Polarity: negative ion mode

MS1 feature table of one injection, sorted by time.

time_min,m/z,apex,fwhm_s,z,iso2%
17.47,613.440,2.9e1,5,-,-
17.47,1311.979,1.7e1,5,-,-
17.48,1041.792,2.3e1,4,-,-
17.48,125.932,1.8e1,4,-,-
17.49,467.342,6.5e1,5,-,-
17.49,1143.872,5.9e1,11,-,-
17.49,1151.874,5.6e1,9,-,-
17.49,1104.856,5.4e1,6,-,-
17.49,1163.872,4.5e1,9,-,-
17.49,1115.868,3.5e1,5,-,-
17.49,1146.886,3.3e1,3,-,-
17.49,438.349,2.8e1,10,-,-
17.49,571.401,2.7e1,6,-,-
17.49,1224.888,2.3e1,3,-,-
17.50,919.693,6.1e1,8,-,-
17.50,1197.908,5.9e1,9,-,-
17.50,888.708,4.2e1,5,-,-
17.50,890.691,3.0e1,5,-,-
17.50,1052.769,2.3e1,3,-,-
17.51,773.545,6.7e1,5,-,-
17.51,1093.878,5.7e1,4,-,-
17.51,836.537,5.2e1,2,-,-
17.51,931.705,4.1e1,9,-,-
17.51,1223.901,3.4e1,8,-,-
17.51,1078.822,3.2e1,6,-,-
17.51,1339.026,3.4e1,7,1,-
17.51,1172.815,3.0e1,6,-,-
17.51,1164.870,3.0e1,5,1,-
17.51,1138.840,2.8e1,4,-,-
17.51,1282.952,2.6e1,6,-,-
17.51,1027.816,2.3e1,8,-,-
17.51,1204.857,1.3e1,4,-,-
17.52,1225.918,5.8e1,5,-,-
17.52,1157.859,5.1e1,5,1,-
17.52,1211.893,4.0e1,4,-,-
17.52,1297.951,3.9e1,10,-,-
17.52,1240.920,3.9e1,5,-,-
17.52,987.785,3.7e1,6,-,-
17.52,944.709,2.8e1,3,-,-
17.53,1048.798,6.9e1,9,-,-
17.53,1179.871,5.8e1,11,1,-
17.53,711.516,5.6e1,6,1,-
17.53,1254.925,3.3e1,7,-,-
17.53,1130.872,3.3e1,6,-,-
17.53,1005.787,3.1e1,3,-,-
17.53,925.244,2.4e1,4,-,-
17.53,1238.890,2.3e1,8,-,-
17.53,1039.782,2.2e1,4,-,-
17.53,529.425,1.5e1,4,-,-
17.54,1149.885,6.5e1,12,-,-
17.54,1225.894,4.1e1,5,-,-
17.54,764.580,3.7e1,3,-,-
17.54,1085.812,3.0e1,6,-,-
17.54,760.618,2.5e1,5,-,-
17.54,1203.819,1.4e1,4,-,-
17.55,763.590,5.9e1,5,-,-
17.55,1209.878,4.3e1,3,-,-
17.55,873.671,3.3e1,5,-,-
17.55,1220.820,2.6e1,6,-,-
17.56,200.863,7.0e1,17,-,-
17.56,134.898,5.6e1,16,-,-
17.56,1137.865,5.6e1,4,-,-
17.56,919.702,4.9e1,11,-,-
17.56,1198.935,3.8e1,5,-,-
17.56,1175.862,3.6e1,5,-,-
17.56,1153.876,3.1e1,5,-,-
17.56,1173.874,2.5e1,5,-,-
17.56,991.779,2.3e1,3,-,-
17.56,806.642,6.7e1,5,-,-
17.56,1296.933,5.5e1,3,-,-
17.56,1196.898,4.5e1,3,-,-
17.56,1129.829,3.4e1,4,-,-
17.56,1066.777,3.1e1,4,-,-
17.56,996.782,2.5e1,5,-,-
17.57,1240.905,4.6e1,2,-,-
17.57,1012.801,3.4e1,4,-,-
17.57,125.935,2.6e1,9,-,-
17.57,1167.812,2.3e1,5,-,-
17.58,1064.812,5.9e1,5,-,-
17.58,585.411,5.5e1,3,-,-
17.58,1104.839,4.8e1,9,-,-
17.58,700.511,3.8e1,6,-,-
17.58,925.222,2.7e1,4,-,-
17.59,1181.835,3.9e1,4,-,-
17.59,1069.779,3.8e1,4,-,-
17.59,481.338,3.4e1,5,-,-
17.59,1125.849,2.9e1,7,-,-
17.59,1043.746,2.5e1,3,-,-
17.60,292.810,5.2e1,4,-,-
17.60,130.936,4.6e1,5,-,-
17.60,216.840,3.9e1,3,-,-
17.60,923.727,3.6e1,5,-,-
17.60,125.906,3.5e1,4,-,-
17.61,1108.861,7.0e1,6,-,-
17.61,207.871,4.3e1,7,-,-
17.61,125.903,4.0e1,9,-,-
17.61,1102.822,3.9e1,4,-,-
17.61,221.868,2.9e1,5,-,-
17.61,395.269,2.7e1,4,-,-
17.61,1010.805,1.8e1,4,-,-
17.61,949.708,1.7e1,5,-,-
17.62,953.779,5.9e1,5,-,-
17.62,984.802,4.2e1,12,-,-
17.62,895.732,3.3e1,6,-,-
17.62,759.463,3.2e1,4,-,-
17.62,937.702,3.0e1,7,-,-
17.62,325.188,2.5e1,7,-,-
17.62,586.418,1.7e1,5,-,-
17.62,986.809,6.1e1,10,-,-
17.62,692.489,5.3e1,3,-,-
17.62,763.581,5.0e1,3,-,-
17.62,1102.858,4.7e1,4,-,-
17.62,719.477,2.7e1,7,-,-
17.62,641.420,2.4e1,4,-,-
17.63,1104.860,6.1e1,14,-,-
17.63,929.697,4.4e1,12,1,-
17.63,1012.821,4.4e1,3,-,-
17.63,627.453,3.9e1,6,-,-
17.63,1171.857,2.8e1,4,-,-
17.63,693.504,2.6e1,5,-,-
17.64,1009.779,2.5e1,7,-,-
17.64,964.796,2.5e1,4,-,-
17.65,1162.877,5.9e1,13,-,-
17.65,983.800,5.6e1,8,-,-
17.65,817.558,4.8e1,4,-,-
17.65,714.515,3.6e1,5,-,-
17.66,883.697,3.3e1,3,-,-
17.66,807.630,3.1e1,5,-,-
17.66,713.189,2.4e1,10,-,-
17.66,1190.856,2.3e1,5,-,-
17.66,1059.787,2.1e1,4,-,-
17.66,216.837,1.8e1,5,-,-
17.66,1003.778,1.8e1,9,-,-
17.67,1001.819,3.9e1,7,-,-
17.67,655.521,3.7e1,4,-,-
17.67,1057.781,3.4e1,5,-,-
17.67,1070.768,3.0e1,5,-,-
17.67,1088.810,2.8e1,5,-,-
17.67,1131.862,6.2e1,8,-,-
17.67,713.527,6.2e1,11,-,-
17.67,982.797,5.5e1,7,-,-
17.67,781.624,4.9e1,7,-,-
17.67,1127.840,4.4e1,10,-,-
17.67,730.556,3.9e1,7,-,-
17.67,881.741,3.8e1,7,-,-
17.67,1223.865,3.6e1,5,-,-
17.67,1164.874,3.6e1,8,-,-
17.67,395.262,3.4e1,7,-,-
17.67,1177.881,3.1e1,8,-,-
17.67,731.529,2.8e1,5,-,-
17.67,125.930,2.8e1,7,-,-
17.67,1234.838,2.6e1,4,-,-
17.67,904.690,2.6e1,4,-,-
17.68,1117.858,7.0e1,11,-,-
17.68,1145.856,5.6e1,7,-,-
17.68,485.289,5.3e1,17,-,-
17.68,200.861,4.6e1,5,-,-
17.68,1176.893,3.5e1,11,-,-
17.68,1217.847,2.6e1,6,-,-
17.68,1062.830,2.3e1,4,-,-
17.68,991.752,2.3e1,9,-,-
17.68,1287.842,2.2e1,4,-,-
17.68,1037.790,1.8e1,5,-,-
17.69,1137.867,6.7e1,4,-,-
17.69,531.448,5.5e1,5,-,-
17.69,1196.888,5.3e1,7,-,-
17.69,1077.822,4.9e1,6,-,-
17.69,1012.808,4.8e1,7,-,-
17.69,1035.792,4.4e1,4,-,-
17.69,995.802,4.1e1,16,-,-
17.69,467.340,3.6e1,4,-,-
17.69,931.690,3.3e1,6,-,-
17.69,715.509,2.4e1,4,-,-
17.69,628.460,1.9e1,7,-,-
17.69,1039.816,1.6e1,4,-,-
17.70,1011.822,5.9e1,6,-,-
17.70,1163.878,5.2e1,12,-,-
17.70,1109.839,3.9e1,6,-,-
17.70,968.808,3.7e1,8,-,-
17.71,1118.863,6.4e1,15,-,-
17.71,1131.851,6.2e1,8,1,-
17.71,1197.926,5.6e1,9,-,-
17.71,1150.881,5.3e1,3,-,-
17.71,986.818,5.3e1,7,-,-
17.71,846.630,3.7e1,6,-,-
17.71,1205.849,3.2e1,6,-,-
17.71,994.797,3.1e1,3,-,-
17.71,1028.797,2.5e1,6,-,-
17.71,618.375,2.1e1,3,-,-
17.72,1048.800,6.4e1,9,-,-
17.72,983.787,5.8e1,6,-,-
17.72,1013.809,5.3e1,17,-,-
17.72,1295.929,4.6e1,9,-,-
17.72,1337.984,3.7e1,5,-,-
17.72,1050.801,3.6e1,5,-,-
17.72,872.660,3.0e1,4,-,-
17.72,1282.936,2.4e1,4,-,-
17.72,437.348,6.9e1,5,-,-
17.72,647.415,6.4e1,4,-,-
17.72,629.468,5.3e1,4,-,-
